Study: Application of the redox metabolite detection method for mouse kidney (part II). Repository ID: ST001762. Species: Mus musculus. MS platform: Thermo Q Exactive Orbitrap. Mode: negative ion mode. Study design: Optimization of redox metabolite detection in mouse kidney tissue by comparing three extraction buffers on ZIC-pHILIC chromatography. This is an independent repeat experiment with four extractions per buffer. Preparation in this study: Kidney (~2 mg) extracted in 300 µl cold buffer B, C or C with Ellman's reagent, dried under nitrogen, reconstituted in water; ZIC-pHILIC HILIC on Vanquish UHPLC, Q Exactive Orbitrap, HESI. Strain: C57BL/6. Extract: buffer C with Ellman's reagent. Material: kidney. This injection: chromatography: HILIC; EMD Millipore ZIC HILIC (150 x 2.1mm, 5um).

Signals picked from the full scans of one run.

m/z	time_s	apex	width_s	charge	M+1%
303.036	455	1.0e5	13	-	-
189.052	455	8.5e4	31	-	-
289.104	456	1.1e5	12	1	27
169.850	457	1.3e5	12	-	-
403.061	457	1.3e5	18	-	-
172.025	457	1.0e5	25	-	-
200.986	457	8.7e4	19	-	-
281.955	458	3.1e5	15	-	-
347.135	458	1.4e5	13	1	7
191.039	458	2.6e5	34	-	-
417.976	458	1.7e5	17	1	20
254.933	458	1.3e5	10	-	-
302.007	458	1.3e5	16	-	-
271.960	458	1.3e5	11	-	-
771.018	458	1.0e5	18	-	-
141.092	458	9.3e4	22	-	-
323.079	458	8.3e4	9	-	-
395.994	460	8.7e5	22	1	18
78.919	460	3.4e5	18	-	-
90.971	460	2.6e5	102	-	-
269.962	460	1.2e5	12	-	-
140.919	460	1.2e5	19	-	-
252.935	460	1.1e5	14	-	-
374.037	460	8.7e4	21	-	-
224.940	460	8.0e4	13	-	-
366.105	460	7.9e4	4	-	-
88.004	461	5.7e5	28	-	-
80.917	461	3.6e5	21	-	-
87.045	461	2.5e5	121	-	-
217.119	461	2.5e5	15	-	-
749.037	461	2.2e5	16	-	-
453.938	461	1.5e5	15	-	-
300.009	461	1.3e5	13	-	-
564.024	461	9.2e4	7	-	-
112.999	461	8.3e4	19	-	-
231.023	463	1.6e5	22	-	-
344.976	463	1.5e5	13	-	-
142.917	463	1.4e5	15	-	-
131.018	463	1.2e5	25	-	-
418.183	463	1.0e5	17	-	-
